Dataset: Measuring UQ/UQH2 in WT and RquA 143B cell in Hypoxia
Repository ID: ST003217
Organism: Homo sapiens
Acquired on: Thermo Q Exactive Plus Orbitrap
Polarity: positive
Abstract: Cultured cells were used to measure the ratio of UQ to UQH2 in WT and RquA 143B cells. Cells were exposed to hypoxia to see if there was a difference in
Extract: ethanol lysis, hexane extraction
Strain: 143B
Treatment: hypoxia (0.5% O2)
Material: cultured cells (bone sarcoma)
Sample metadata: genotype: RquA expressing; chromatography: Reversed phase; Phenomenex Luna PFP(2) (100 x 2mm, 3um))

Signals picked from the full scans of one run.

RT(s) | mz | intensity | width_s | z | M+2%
162 | 858.599 | 7.1e4 | 2 | - | -
162 | 789.505 | 5.3e4 | 2 | - | -
162 | 782.457 | 3.5e4 | 2 | - | -
162 | 835.602 | 7.9e4 | 1 | - | -
162 | 741.558 | 4.6e4 | 9 | - | -
162 | 886.534 | 4.5e4 | 4 | - | -
162 | 801.672 | 1.2e5 | 0 | - | -
162 | 781.580 | 8.8e4 | 3 | - | -
162 | 849.659 | 6.3e4 | 3 | - | -
163 | 890.671 | 3.7e4 | 1 | - | -
163 | 876.551 | 4.0e4 | 2 | - | -
163 | 801.671 | 1.1e5 | 3 | - | -
163 | 678.518 | 6.9e4 | 2 | - | -
163 | 860.514 | 4.3e4 | 1 | - | -
163 | 841.720 | 6.5e4 | 2 | - | -
163 | 781.573 | 6.5e4 | 1 | - | -
164 | 647.456 | 1.2e5 | 1 | 1 | -
164 | 680.483 | 5.2e4 | 2 | 1 | -
164 | 805.563 | 4.2e4 | 1 | - | -
164 | 855.566 | 3.7e4 | 2 | - | -
164 | 842.695 | 6.8e4 | 1 | - | -
164 | 846.634 | 5.4e4 | 2 | - | -
165 | 819.595 | 5.6e4 | 1 | - | -
165 | 863.646 | 1.0e5 | 14 | - | -
165 | 841.724 | 6.3e4 | 4 | - | -
166 | 805.561 | 5.4e4 | 1 | - | -
166 | 765.600 | 5.2e4 | 1 | - | -
166 | 760.360 | 1.1e5 | 1 | - | -
166 | 872.707 | 3.9e4 | 3 | - | -
166 | 731.580 | 8.0e4 | 8 | - | -
166 | 633.638 | 4.6e4 | 3 | - | -
166 | 732.438 | 3.6e4 | 1 | - | -
166 | 890.667 | 3.5e4 | 1 | - | -
166 | 835.637 | 6.5e4 | 1 | - | -
167 | 829.683 | 6.3e4 | 7 | - | -
167 | 714.469 | 5.3e4 | 3 | - | -
167 | 633.644 | 4.7e4 | 1 | - | -
167 | 760.876 | 7.1e4 | 1 | - | -
167 | 761.481 | 9.2e4 | 12 | - | -
168 | 819.597 | 5.0e4 | 1 | - | -
168 | 706.445 | 1.6e5 | 2 | - | -
168 | 829.693 | 5.1e4 | 1 | - | -
168 | 843.716 | 4.3e4 | 1 | - | -
168 | 788.380 | 6.3e4 | 2 | - | -
168 | 888.544 | 4.7e4 | 2 | - | -
168 | 613.618 | 1.2e5 | 1 | - | -
168 | 615.628 | 8.0e4 | 3 | - | -
169 | 843.733 | 6.0e4 | 6 | - | -
169 | 889.565 | 3.6e4 | 2 | - | -
169 | 835.603 | 5.9e4 | 1 | - | -
169 | 781.590 | 5.9e4 | 2 | - | -
169 | 872.705 | 3.9e4 | 2 | - | -
169 | 678.525 | 5.8e4 | 2 | - | -
169 | 664.536 | 3.4e4 | 2 | - | -
170 | 849.664 | 6.5e4 | 9 | - | -
170 | 805.545 | 6.3e4 | 8 | - | -
170 | 890.667 | 4.4e4 | 5 | - | -
170 | 751.545 | 3.5e4 | 4 | - | -
170 | 760.361 | 1.3e5 | 5 | - | -
170 | 788.379 | 6.5e4 | 3 | - | -
170 | 888.558 | 5.3e4 | 5 | - | -
170 | 804.678 | 3.6e4 | 2 | - | -
170 | 801.672 | 1.3e5 | 6 | - | -
170 | 846.648 | 5.9e4 | 6 | - | -
170 | 765.613 | 5.8e4 | 4 | - | -
171 | 698.557 | 4.2e4 | 5 | - | -
171 | 830.562 | 4.4e4 | 8 | - | -
171 | 604.616 | 3.4e4 | 8 | - | -
171 | 835.643 | 6.0e4 | 1 | - | -
171 | 664.535 | 3.4e4 | 1 | - | -
171 | 841.720 | 7.8e4 | 6 | - | -
172 | 607.559 | 3.9e4 | 5 | - | -
172 | 876.552 | 3.4e4 | 1 | - | -
172 | 843.734 | 6.7e4 | 3 | - | -
172 | 780.054 | 3.4e4 | 3 | - | -
172 | 872.706 | 4.1e4 | 2 | - | -
172 | 860.512 | 4.3e4 | 6 | - | -
173 | 634.644 | 4.4e4 | 27 | - | -
173 | 858.606 | 6.3e4 | 15 | - | -
173 | 741.556 | 4.0e4 | 2 | - | -
173 | 760.360 | 1.1e5 | 1 | - | -
173 | 604.525 | 8.3e4 | 11 | - | -
173 | 842.690 | 8.1e4 | 1 | - | -
174 | 613.619 | 9.4e4 | 1 | - | -
174 | 801.671 | 1.2e5 | 6 | - | -
174 | 717.564 | 3.9e4 | 6 | - | -
174 | 889.567 | 3.8e4 | 5 | - | -
174 | 886.529 | 3.7e4 | 4 | - | -
174 | 854.563 | 3.6e4 | 2 | - | -
174 | 818.722 | 4.2e4 | 3 | - | -
174 | 730.560 | 1.6e5 | 3 | - | -
174 | 732.444 | 5.8e4 | 1 | - | -
174 | 819.605 | 5.4e4 | 10 | - | -
175 | 633.640 | 6.4e4 | 13 | - | -
175 | 847.642 | 4.4e4 | 5 | - | -
175 | 765.599 | 4.5e4 | 5 | - | -
175 | 738.534 | 3.5e4 | 13 | - | -
175 | 843.716 | 4.5e4 | 1 | - | -
175 | 731.582 | 8.4e4 | 3 | - | -
175 | 920.709 | 3.6e4 | 13 | - | -
175 | 842.684 | 8.0e4 | 3 | - | -
175 | 765.616 | 6.0e4 | 1 | - | -
175 | 647.454 | 4.6e4 | 0 | - | -
176 | 613.617 | 9.4e4 | 2 | - | -
176 | 663.448 | 8.1e4 | 4 | - | -
176 | 616.635 | 4.0e4 | 2 | - | -
176 | 805.561 | 5.0e4 | 1 | - | -
176 | 732.446 | 5.4e4 | 1 | - | -
177 | 860.516 | 4.5e4 | 2 | - | -
177 | 854.562 | 3.4e4 | 3 | - | -
177 | 841.720 | 6.5e4 | 3 | - | -
177 | 761.216 | 3.4e4 | 3 | - | -
177 | 804.683 | 3.5e4 | 2 | - | -
177 | 760.876 | 7.2e4 | 4 | - | -
177 | 889.564 | 3.5e4 | 4 | - | -
178 | 706.446 | 1.6e5 | 1 | - | -
178 | 847.642 | 3.6e4 | 3 | - | -
178 | 730.564 | 1.5e5 | 8 | - | -
178 | 835.602 | 6.1e4 | 1 | - | -
178 | 849.669 | 5.1e4 | 1 | - | -
178 | 831.565 | 3.5e4 | 4 | - | -
178 | 788.380 | 7.2e4 | 1 | - | -
178 | 843.734 | 5.7e4 | 3 | - | -
178 | 841.700 | 5.2e4 | 1 | - | -
178 | 846.649 | 4.9e4 | 3 | - | -
178 | 677.554 | 1.2e5 | 18 | - | -
178 | 613.619 | 7.1e4 | 3 | - | -
178 | 842.689 | 7.7e4 | 6 | - | -
178 | 604.609 | 4.4e4 | 2 | - | -
178 | 819.606 | 5.0e4 | 4 | - | -
178 | 664.536 | 3.5e4 | 13 | - | -
179 | 789.506 | 4.9e4 | 13 | - | -
179 | 731.579 | 7.4e4 | 3 | - | -
179 | 841.724 | 6.9e4 | 4 | - | -
179 | 663.456 | 4.2e4 | 1 | - | -
179 | 849.663 | 6.1e4 | 3 | - | -
179 | 860.516 | 4.0e4 | 1 | - | -
179 | 854.560 | 3.7e4 | 2 | - | -
179 | 761.484 | 8.5e4 | 1 | - | -
179 | 860.501 | 4.6e4 | 3 | - | -
180 | 846.644 | 6.5e4 | 2 | - | -
180 | 629.547 | 1.1e5 | 56 | - | -
180 | 737.582 | 5.2e4 | 10 | - | -
180 | 847.645 | 3.6e4 | 2 | - | -
180 | 678.543 | 7.7e4 | 14 | - | -
181 | 859.594 | 3.9e4 | 3 | - | -
181 | 835.654 | 5.7e4 | 1 | - | -
181 | 604.616 | 4.3e4 | 12 | - | -
181 | 890.666 | 3.8e4 | 1 | - | -
181 | 801.677 | 1.2e5 | 4 | - | -
181 | 888.555 | 5.1e4 | 9 | - | -
181 | 842.696 | 6.7e4 | 1 | - | -
181 | 760.876 | 6.8e4 | 1 | - | -
181 | 645.547 | 5.1e4 | 22 | - | -
182 | 831.566 | 3.6e4 | 4 | - | -
182 | 741.551 | 3.8e4 | 2 | - | -
182 | 765.603 | 5.4e4 | 2 | - | -
182 | 859.596 | 3.8e4 | 1 | - | -
182 | 761.483 | 8.5e4 | 3 | - | -
182 | 835.641 | 6.9e4 | 1 | - | -
183 | 604.524 | 7.7e4 | 8 | - | -
183 | 818.723 | 4.5e4 | 1 | - | -
183 | 846.648 | 7.3e4 | 6 | - | -
183 | 890.667 | 4.6e4 | 1 | - | -
183 | 731.579 | 7.7e4 | 8 | - | -
183 | 905.594 | 4.2e4 | 12 | - | -
183 | 732.339 | 4.8e4 | 3 | - | -
183 | 860.508 | 4.0e4 | 2 | - | -
184 | 890.681 | 3.4e4 | 2 | - | -
184 | 789.506 | 5.1e4 | 3 | - | -
184 | 830.692 | 3.5e4 | 3 | - | -
184 | 842.691 | 6.9e4 | 2 | - | -
184 | 835.605 | 6.9e4 | 3 | - | -
184 | 830.564 | 6.0e4 | 11 | - | -
184 | 678.541 | 7.5e4 | 4 | - | -
185 | 804.682 | 3.4e4 | 1 | - | -
185 | 849.660 | 6.7e4 | 5 | - | -
185 | 604.524 | 7.2e4 | 9 | - | -
185 | 819.601 | 6.0e4 | 6 | - | -
185 | 918.698 | 3.4e4 | 2 | - | -
185 | 782.453 | 3.5e4 | 2 | - | -
186 | 765.604 | 4.8e4 | 1 | - | -
186 | 760.360 | 1.1e5 | 6 | - | -
186 | 625.522 | 3.6e4 | 1 | - | -
186 | 760.470 | 1.7e5 | 1 | 1 | -
186 | 843.738 | 6.2e4 | 3 | - | -
186 | 761.302 | 5.7e4 | 11 | - | -
186 | 819.609 | 4.5e4 | 1 | - | -
186 | 678.547 | 7.6e4 | 2 | - | -
186 | 830.563 | 5.8e4 | 2 | - | -
186 | 842.682 | 9.1e4 | 8 | - | -
186 | 786.368 | 8.0e4 | 2 | - | -
186 | 849.654 | 5.9e4 | 1 | - | -
186 | 765.615 | 5.8e4 | 1 | - | -
186 | 761.367 | 4.9e4 | 5 | - | -
186 | 920.709 | 4.0e4 | 25 | - | -
186 | 777.541 | 1.1e5 | 4 | - | -
186 | 604.611 | 4.5e4 | 3 | - | -
186 | 843.717 | 4.2e4 | 1 | - | -
187 | 613.618 | 1.1e5 | 2 | - | -
